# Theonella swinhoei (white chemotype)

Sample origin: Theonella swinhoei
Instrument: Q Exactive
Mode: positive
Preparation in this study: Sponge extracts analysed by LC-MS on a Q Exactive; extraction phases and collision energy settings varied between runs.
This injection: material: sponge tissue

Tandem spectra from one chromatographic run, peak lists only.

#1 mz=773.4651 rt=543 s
70.0656 (4), 175.1189 (19), 201.0979 (100), 202.1015 (13), 573.3737 (2), 773.4691 (3)

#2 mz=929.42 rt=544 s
270.0762 (2), 367.1264 (14), 392.1243 (16), 393.1266 (4), 409.1504 (18), 471.1503 (8), 597.3721 (7), 648.7522 (2), 750.3464 (9), 831.4407 (3), 849.4128 (100), 850.4156 (48), 867.4338 (8), 911.4135 (17), 912.4091 (15), 929.4229 (3)

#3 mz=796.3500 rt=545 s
120.0810 (17), 166.0775 (12), 181.1007 (24), 209.0958 (95), 210.0994 (14), 226.1226 (14), 254.0809 (9), 351.1329 (43), 352.1360 (10), 376.1278 (47), 377.1337 (9), 393.1551 (65), 394.1569 (12), 455.1559 (19), 575.2964 (8), 621.3256 (15), 690.3684 (14), 734.3500 (100), 735.3538 (58), 777.4094 (25), 778.4177 (10), 796.3475 (22)

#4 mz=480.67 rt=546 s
70.0658 (6), 175.1186 (44), 184.0734 (5), 325.2747 (4), 336.4101 (3), 352.6567 (4), 353.1572 (4), 393.1228 (5), 394.1211 (3), 401.2331 (3), 402.1252 (12), 403.1251 (10), 414.1325 (4), 450.1664 (4), 450.6590 (15), 462.1600 (4), 463.6583 (4), 470.6706 (56), 471.1715 (31), 471.6699 (100), 472.1725 (43), 472.6719 (18)

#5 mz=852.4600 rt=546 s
181.1008 (3), 209.0954 (7), 737.3608 (2), 816.4285 (6), 817.4359 (2), 831.4432 (2), 832.4477 (24), 833.4509 (100), 834.4534 (30), 835.4468 (8), 850.4596 (16), 852.4642 (26)

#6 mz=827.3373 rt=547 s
120.0810 (10), 165.0698 (10), 166.0776 (17), 167.0841 (6), 181.1010 (34), 182.1044 (3), 184.1118 (5), 191.0853 (3), 194.0723 (8), 195.0793 (7), 209.0958 (100), 210.0985 (16), 212.1067 (21), 226.1221 (11)

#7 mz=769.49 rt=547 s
175.1186 (24), 201.0980 (100), 202.1019 (8), 569.4043 (9), 738.3328 (16), 769.4911 (47)

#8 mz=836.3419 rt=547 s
120.0808 (12), 165.0696 (12), 166.0775 (17), 167.0844 (9), 181.1008 (34), 184.1128 (8), 194.0730 (7), 195.0801 (9), 209.0957 (100), 210.0992 (15), 212.1066 (40), 213.1101 (5), 226.1226 (18), 773.3633 (5), 774.3602 (5), 799.4205 (5), 800.4154 (5), 816.4366 (17), 817.4377 (61), 818.4410 (27), 819.4333 (6), 834.4516 (44)

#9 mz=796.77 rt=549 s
120.0809 (19), 165.0695 (7), 166.0776 (14), 181.1010 (26), 182.1046 (5), 184.1121 (3), 191.0852 (3), 194.0722 (5), 209.0958 (100), 210.0993 (17), 226.1223 (16), 227.1265 (3), 277.1536 (5), 351.1326 (8), 376.1293 (5), 393.1559 (8), 627.2410 (3), 690.2680 (6), 734.3506 (13), 735.3511 (7), 777.4139 (5), 778.4216 (4)

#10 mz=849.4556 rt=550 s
70.0658 (5), 92.0991 (6), 120.0806 (3), 127.0981 (5), 190.1442 (3), 209.0958 (3), 210.0987 (3), 224.1011 (4), 229.1536 (5), 353.1900 (3), 358.9792 (3), 434.2379 (21), 530.2705 (12), 548.2845 (6), 634.9166 (3), 645.2224 (4), 683.7750 (3), 773.5677 (3), 786.4297 (4), 831.4448 (100), 832.4512 (44), 849.4568 (60)

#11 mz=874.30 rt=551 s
165.0696 (13), 166.0775 (16), 167.0843 (3), 181.1010 (32), 182.1048 (4), 184.1118 (16), 185.1153 (2), 191.0854 (4), 194.0725 (7), 209.0958 (100), 210.0992 (17), 219.0914 (4), 226.1223 (10), 279.0715 (2), 296.1278 (5), 338.1447 (3), 384.1516 (2), 601.3668 (2), 701.2844 (3), 719.3013 (3), 736.3266 (5), 815.4153 (2)

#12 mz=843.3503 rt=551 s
120.0810 (6), 134.0963 (3), 165.0697 (11), 166.0775 (17), 167.0814 (3), 181.1010 (33), 182.1045 (5), 184.1118 (3), 191.0854 (4), 194.0725 (8), 209.0959 (100), 210.0992 (17), 219.0914 (3), 226.1224 (16), 227.1259 (3)

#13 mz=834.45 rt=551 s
120.0809 (5), 134.0963 (3), 165.0696 (11), 166.0774 (18), 167.0811 (2), 181.1009 (35), 182.1043 (5), 191.0851 (5), 194.0724 (8), 209.0958 (100), 210.0991 (17), 219.0912 (3), 226.1222 (11), 816.4367 (3), 832.4486 (6), 834.4520 (12)

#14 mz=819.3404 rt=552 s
120.0811 (7), 134.0962 (3), 165.0696 (10), 166.0774 (14), 167.0822 (3), 181.1010 (33), 182.1050 (4), 191.0845 (4), 194.0722 (8), 209.0958 (100), 210.0991 (19), 219.0917 (4), 226.1223 (11), 227.1254 (2)

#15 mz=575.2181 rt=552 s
120.0809 (39), 166.0777 (13), 167.0854 (13), 181.1010 (41), 209.0958 (100), 210.0994 (15), 226.1222 (16)

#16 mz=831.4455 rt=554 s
61.0765 (3), 79.0154 (3), 80.9051 (3), 83.9520 (3), 281.0683 (4), 434.2386 (20), 503.2625 (6), 530.2762 (6), 548.2809 (6), 831.4447 (100)

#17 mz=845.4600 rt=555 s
120.0808 (7), 134.0964 (3), 165.0696 (11), 166.0774 (18), 167.0810 (5), 181.1009 (35), 182.1045 (11), 184.1118 (3), 191.0851 (5), 194.0722 (8), 195.0757 (3), 209.0957 (100), 210.0991 (32), 211.1018 (4), 219.0912 (3), 226.1223 (14), 227.1257 (4), 544.2867 (3), 562.2986 (3), 828.4388 (3), 845.4613 (86)

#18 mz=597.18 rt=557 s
166.0769 (17), 181.1011 (37), 209.0956 (100), 210.0994 (17), 226.1223 (17)

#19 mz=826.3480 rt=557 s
120.0809 (8), 134.0965 (3), 165.0698 (12), 166.0776 (19), 179.0857 (3), 181.1008 (32), 182.1043 (5), 184.1128 (3), 191.0852 (5), 194.0726 (7), 201.0990 (3), 209.0958 (100), 210.0994 (15), 219.0922 (4), 226.1220 (14), 611.3845 (3)

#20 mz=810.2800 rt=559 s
120.0809 (60), 121.0841 (4), 165.1019 (5), 169.1009 (37), 175.0340 (7), 179.0855 (7), 181.1023 (10), 196.1126 (5), 197.0959 (38), 207.1125 (5), 209.0966 (28), 212.0068 (19), 214.0049 (17), 214.1220 (20), 224.1068 (100), 225.0908 (26), 225.1106 (12), 226.0942 (4), 242.1172 (72), 243.1209 (14), 689.7401 (4), 777.4114 (12)

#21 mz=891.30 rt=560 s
165.1021 (20), 169.1010 (36), 181.1010 (21), 197.0959 (45), 200.1071 (16), 207.1128 (22), 209.0957 (57), 212.0068 (38), 214.0048 (45), 214.1220 (17), 224.1068 (100), 225.0906 (92), 225.1105 (15), 226.0940 (9), 226.1221 (21), 242.1172 (68), 679.7045 (13), 684.2206 (7), 697.7166 (8), 760.7476 (9), 761.2599 (8), 778.2698 (9)

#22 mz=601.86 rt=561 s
181.1007 (47), 209.0957 (100), 210.0991 (12), 214.0043 (21)

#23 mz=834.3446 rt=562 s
120.0808 (7), 165.0696 (10), 166.0774 (17), 167.0813 (2), 181.1008 (33), 182.1049 (4), 191.0854 (6), 194.0726 (7), 209.0956 (100), 210.0989 (15), 226.1217 (9), 816.4346 (5), 817.4352 (6), 832.4468 (6)

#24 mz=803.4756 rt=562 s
175.1188 (21), 181.1008 (3), 201.0979 (100), 202.1017 (7), 209.0956 (13), 803.4742 (4)

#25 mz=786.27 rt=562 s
165.0694 (3), 166.0775 (5), 175.1186 (19), 181.1009 (11), 194.0727 (2), 201.0978 (100), 209.0957 (28), 210.0992 (5), 226.1224 (3), 587.3907 (15)

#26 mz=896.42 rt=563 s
351.1337 (31), 376.1276 (35), 377.1310 (13), 393.1548 (35), 734.3480 (17), 774.7200 (11), 783.2255 (20), 783.7274 (18), 792.2216 (11), 805.2419 (27), 805.7380 (21), 806.2424 (14), 807.2466 (18), 807.7456 (11), 814.2443 (22), 814.7462 (22), 815.2485 (12), 816.2532 (19), 833.4175 (100), 834.4200 (73), 835.4177 (22), 896.4195 (14)

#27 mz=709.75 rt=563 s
117.0539 (4), 133.0858 (15), 165.1386 (28), 167.1541 (4), 177.1118 (4), 182.1540 (49), 193.1330 (24), 195.1486 (7), 205.1067 (13), 210.1477 (5), 221.1257 (4), 280.1301 (100), 281.1336 (7), 308.1248 (72), 309.1282 (6), 365.1813 (4), 393.1803 (7), 434.1412 (5), 435.1363 (15), 536.2433 (4), 542.0734 (3), 548.1939 (4)

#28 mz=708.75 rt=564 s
115.0866 (6), 117.0545 (4), 117.0911 (5), 133.0858 (25), 151.1225 (4), 161.0806 (7), 165.1377 (26), 167.1527 (5), 177.1121 (5), 182.1537 (36), 193.1335 (15), 195.1492 (5), 205.1068 (25), 280.1302 (100), 281.1328 (6), 308.1243 (64), 309.1282 (6), 393.1787 (19), 434.1365 (17), 509.2557 (4), 526.6714 (4), 690.9913 (4)

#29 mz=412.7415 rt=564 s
100.1124 (8), 175.1188 (29), 201.0978 (6), 326.1617 (33), 326.6631 (12), 327.1650 (2), 335.1670 (46), 335.6684 (19), 336.1694 (2), 346.6754 (7), 347.1760 (2), 374.6884 (4), 375.1894 (2), 382.7101 (6), 383.2035 (10), 383.7017 (4), 395.6991 (14), 396.2007 (6), 404.2123 (100), 404.7137 (49), 405.2148 (10)

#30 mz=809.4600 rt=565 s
609.3726 (8), 610.3769 (3), 635.3517 (100), 636.3547 (37), 791.4526 (13), 792.4551 (6), 809.4648 (3)

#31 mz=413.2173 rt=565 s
60.0563 (3), 100.1123 (4), 175.1187 (26), 201.0982 (2), 326.1617 (32), 326.6630 (13), 327.1633 (4), 335.1670 (50), 335.6687 (20), 336.1692 (5), 346.6749 (6), 347.1765 (2), 374.6884 (5), 375.1909 (3), 382.7102 (5), 383.2030 (9), 383.7024 (4), 395.6995 (13), 396.2007 (6), 404.2122 (100), 404.7137 (49), 405.2146 (16)

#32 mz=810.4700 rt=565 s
609.3722 (8), 610.3761 (4), 635.3517 (100), 636.3544 (52), 637.3574 (10), 791.4519 (11), 792.4534 (7), 810.4702 (2)

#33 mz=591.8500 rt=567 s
166.0772 (13), 181.1006 (33), 209.0958 (100), 210.0986 (16), 214.0047 (9), 226.1222 (14)

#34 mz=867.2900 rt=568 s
120.0809 (6), 165.0696 (13), 166.0775 (19), 167.0809 (3), 181.1009 (36), 182.1047 (6), 184.1122 (2), 191.0852 (6), 194.0725 (9), 209.0958 (100), 210.0991 (17), 219.0915 (3), 226.1222 (10), 227.1251 (2)

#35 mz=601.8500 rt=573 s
166.0772 (16), 167.0852 (14), 181.1010 (38), 209.0958 (100), 210.0991 (19), 226.1217 (18)

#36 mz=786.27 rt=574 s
120.0809 (5), 165.0696 (10), 166.0775 (18), 167.0811 (3), 181.1009 (37), 182.1043 (6), 184.1120 (2), 191.0850 (5), 194.0724 (8), 201.0977 (5), 209.0957 (100), 210.0990 (18), 219.0912 (3), 226.1221 (11), 227.1254 (2)

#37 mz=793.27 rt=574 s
120.0809 (5), 165.0697 (11), 166.0774 (18), 167.0810 (3), 181.1009 (35), 182.1044 (6), 184.1115 (2), 191.0852 (4), 194.0723 (8), 209.0958 (100), 210.0991 (18), 219.0912 (4), 226.1221 (11)

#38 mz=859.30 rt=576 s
120.0809 (7), 165.0697 (14), 166.0774 (20), 167.0813 (3), 175.1186 (2), 181.1009 (37), 182.1041 (5), 184.1120 (2), 191.0851 (4), 194.0723 (9), 201.0975 (8), 202.1003 (3), 209.0957 (100), 210.0991 (17), 219.0915 (4), 226.1222 (12), 227.1259 (3), 825.4814 (2), 826.4824 (3)

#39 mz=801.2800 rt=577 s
120.0809 (5), 165.0696 (9), 166.0775 (17), 175.1188 (7), 181.1009 (35), 182.1044 (3), 184.1118 (3), 191.0851 (4), 194.0724 (7), 201.0979 (36), 202.1015 (2), 209.0958 (100), 210.0991 (12), 212.0062 (3), 219.0912 (4), 226.1222 (16), 601.4058 (4), 602.4075 (2)

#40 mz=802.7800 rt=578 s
120.0809 (6), 165.0697 (10), 166.0775 (17), 167.0811 (3), 175.1188 (3), 181.1009 (34), 182.1044 (7), 184.1119 (2), 191.0850 (4), 194.0725 (8), 201.0979 (18), 209.0958 (100), 210.0991 (19), 214.0043 (2), 219.0911 (3), 226.1223 (16), 227.1259 (3)

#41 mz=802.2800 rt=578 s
120.0809 (5), 165.0697 (9), 166.0775 (18), 167.0811 (2), 175.1186 (4), 181.1009 (37), 182.1043 (5), 184.1115 (3), 191.0852 (4), 194.0723 (8), 201.0979 (20), 209.0958 (100), 210.0992 (18), 214.0046 (2), 219.0917 (3), 226.1223 (16), 227.1257 (3), 601.4054 (3)

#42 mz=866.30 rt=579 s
120.0809 (6), 165.0697 (13), 166.0776 (20), 167.0821 (2), 179.0855 (2), 181.1009 (36), 182.1040 (4), 184.1117 (2), 191.0851 (4), 194.0725 (8), 209.0958 (100), 210.0992 (14), 219.0906 (3), 226.1219 (11)

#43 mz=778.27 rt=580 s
120.0809 (5), 165.0697 (9), 166.0775 (19), 167.0811 (3), 181.1009 (36), 182.1046 (5), 184.1118 (2), 191.0851 (4), 194.0725 (8), 209.0958 (100), 210.0992 (18), 219.0915 (3), 226.1224 (11)

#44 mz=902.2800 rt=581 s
766.7266 (26), 780.2303 (37), 780.7311 (29), 781.2280 (50), 781.7297 (43), 789.2352 (52), 789.7352 (40), 790.2346 (85), 790.7355 (62), 791.2358 (30), 803.2408 (41), 803.7447 (40), 811.2476 (50), 811.7493 (52), 812.2478 (100), 812.7489 (72), 813.2495 (38), 820.2543 (27), 820.7547 (24), 821.2532 (49), 821.7532 (42), 822.2529 (26)

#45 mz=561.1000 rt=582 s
73.0290 (2), 114.8884 (2), 115.0501 (6), 147.0439 (100), 148.0475 (5), 197.9911 (9), 203.9405 (2), 204.0652 (29), 205.0677 (2), 243.9966 (28), 261.0869 (4), 281.7807 (2), 301.0179 (8), 317.6549 (2), 457.2489 (3), 473.2464 (8), 474.2432 (2), 489.1323 (2)

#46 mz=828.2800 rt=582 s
117.9226 (2), 120.0806 (4), 145.0880 (2), 145.9934 (2), 157.7982 (2), 166.0773 (4), 175.1186 (4), 201.0980 (34), 209.0958 (19), 731.8639 (4), 778.2502 (17), 791.4536 (19), 792.4619 (13), 795.2599 (34), 796.2591 (98), 797.2613 (41), 828.2867 (100)

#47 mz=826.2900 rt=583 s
120.0813 (3), 166.0776 (3), 175.1189 (22), 201.0981 (100), 202.1013 (7), 209.0957 (17), 248.9156 (3), 439.3537 (3), 624.3843 (6), 625.3910 (13), 626.4046 (4), 751.2512 (6), 773.2418 (4), 791.4540 (22), 794.2612 (79), 795.2653 (40), 824.4635 (6), 826.2871 (66)

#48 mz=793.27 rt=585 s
120.0809 (4), 165.0697 (11), 166.0775 (18), 167.0812 (3), 179.0844 (2), 181.1010 (37), 182.1045 (6), 184.1123 (2), 191.0853 (4), 194.0723 (8), 209.0958 (100), 210.0991 (19), 214.0040 (2), 219.0914 (3), 226.1223 (10)

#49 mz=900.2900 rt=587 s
165.0695 (8), 179.0855 (6), 180.0930 (10), 208.0879 (7), 215.0618 (6), 243.0567 (100), 244.0601 (16), 245.0535 (34), 260.0832 (18), 262.0801 (6), 765.2267 (5), 774.7377 (7), 780.2316 (17), 780.7281 (7), 789.2365 (20), 789.7324 (8), 798.2408 (7), 802.2431 (12), 811.2488 (25), 811.7465 (11), 820.2527 (14), 820.7528 (6)

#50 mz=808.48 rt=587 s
120.0806 (4), 165.0701 (5), 166.0776 (8), 175.0338 (33), 181.1008 (21), 201.0979 (8), 209.0959 (80), 226.1226 (4), 428.0559 (5), 548.2336 (5), 808.4822 (100)

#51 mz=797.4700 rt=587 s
175.0339 (100), 175.1201 (3), 176.0371 (3), 201.0980 (40), 209.0959 (5), 232.9917 (3), 351.1345 (8), 376.1266 (7), 393.1549 (12), 453.3367 (4), 691.4424 (13), 691.9407 (8), 692.4370 (4), 701.9354 (4), 734.3491 (17), 735.3547 (14), 797.4679 (15)

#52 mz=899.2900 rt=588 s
165.0694 (8), 179.0856 (7), 180.0928 (7), 208.0884 (5), 209.0954 (5), 215.0620 (5), 218.0731 (5), 243.0567 (100), 244.0597 (10), 245.0534 (16), 260.0833 (17)

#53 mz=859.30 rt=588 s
120.0808 (5), 165.0705 (13), 166.0773 (20), 181.1010 (36), 182.1046 (4), 191.0850 (3), 194.0733 (8), 201.0987 (3), 209.0958 (100), 210.0991 (18), 219.0924 (2), 226.1231 (11), 301.1309 (2), 427.0776 (2), 507.0925 (2), 532.8323 (2)

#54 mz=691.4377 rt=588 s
119.0852 (3), 184.0154 (3), 237.2217 (5), 245.8770 (3), 280.1297 (5), 280.2639 (3), 308.1243 (6), 376.8519 (3), 396.4532 (4), 489.1849 (3), 549.3142 (4), 549.4868 (68), 550.4902 (37), 551.4936 (6), 583.2520 (3), 651.6917 (4), 691.4388 (100)

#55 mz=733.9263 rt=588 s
107.9671 (39), 241.0242 (2), 549.8261 (3), 556.5690 (2), 624.9377 (2), 691.4377 (100), 691.9397 (75), 692.4426 (44), 692.9467 (19)

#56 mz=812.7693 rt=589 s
120.0806 (10), 165.0697 (5), 166.0777 (4), 181.1010 (25), 182.1044 (5), 184.1120 (4), 194.0731 (4), 201.0972 (3), 207.1135 (3), 209.0957 (100), 210.0993 (17), 226.1221 (26), 227.1261 (3), 298.6866 (3), 375.1622 (4), 410.3073 (3), 524.5786 (3), 634.6693 (3), 726.2250 (7), 734.3525 (4), 804.2571 (6), 805.2678 (4)

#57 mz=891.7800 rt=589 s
165.0691 (6), 166.0772 (5), 181.1001 (24), 209.0957 (100), 209.1160 (4), 226.1221 (23), 243.0566 (38), 245.0534 (5), 608.1671 (5), 676.7065 (5), 681.6982 (5), 702.2068 (5), 716.2134 (7), 721.2257 (4), 725.2166 (25), 780.2298 (5), 780.7520 (5), 794.7488 (5), 803.2631 (56), 811.2490 (6), 811.7593 (6), 812.2599 (6)

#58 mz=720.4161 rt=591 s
179.1454 (7), 227.2266 (6), 305.7882 (7), 386.9615 (7), 496.3297 (9), 691.4379 (100), 691.9395 (91), 692.4434 (58)

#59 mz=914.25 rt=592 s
165.0697 (18), 166.0773 (27), 181.1011 (34), 182.1042 (2), 194.0722 (16), 209.0958 (91), 210.0999 (17), 211.0999 (3), 212.0072 (7), 214.0044 (2), 226.1218 (6), 248.0060 (3), 262.0222 (6), 264.0203 (2), 272.9897 (14), 274.9886 (6), 290.0169 (100), 291.0211 (14), 292.0145 (39), 807.2441 (3), 833.4136 (3), 912.4476 (3)

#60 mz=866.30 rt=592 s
120.0806 (7), 165.0695 (15), 166.0776 (20), 175.0339 (2), 181.1007 (38), 182.1046 (3), 191.0849 (3), 194.0729 (7), 201.0981 (4), 209.0959 (100), 210.0985 (12), 219.0918 (3), 226.1220 (11)

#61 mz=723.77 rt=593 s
165.1386 (40), 182.1535 (44), 192.0350 (5), 193.1332 (25), 221.1292 (10), 240.0501 (5), 280.1303 (100), 281.1328 (9), 287.3240 (5), 308.1244 (67), 434.1368 (6), 435.1379 (8), 691.4385 (25), 692.4399 (11)

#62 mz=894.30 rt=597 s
181.1009 (18), 209.0958 (100), 210.0993 (18), 212.0075 (14), 214.0044 (17), 224.0065 (17), 226.0052 (14), 226.1224 (30), 248.9914 (9), 250.9888 (9), 725.2256 (13), 726.2203 (20), 726.7249 (12), 782.7223 (10), 790.2188 (11), 791.2172 (8), 795.2468 (9), 803.2655 (11), 803.7692 (14), 804.2659 (29), 804.7672 (19), 833.4195 (13)

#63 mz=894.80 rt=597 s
166.0775 (10), 181.1008 (27), 209.0958 (100), 210.0996 (21), 212.0065 (11), 214.0050 (13), 224.0072 (10), 226.0042 (11), 226.1222 (33), 250.9885 (6), 725.7111 (9), 726.2149 (17), 726.7179 (6), 773.2229 (5), 795.2493 (5), 803.2668 (10), 803.7668 (11), 804.2686 (38), 804.7646 (24), 805.2664 (6), 833.4235 (12), 863.3964 (6)
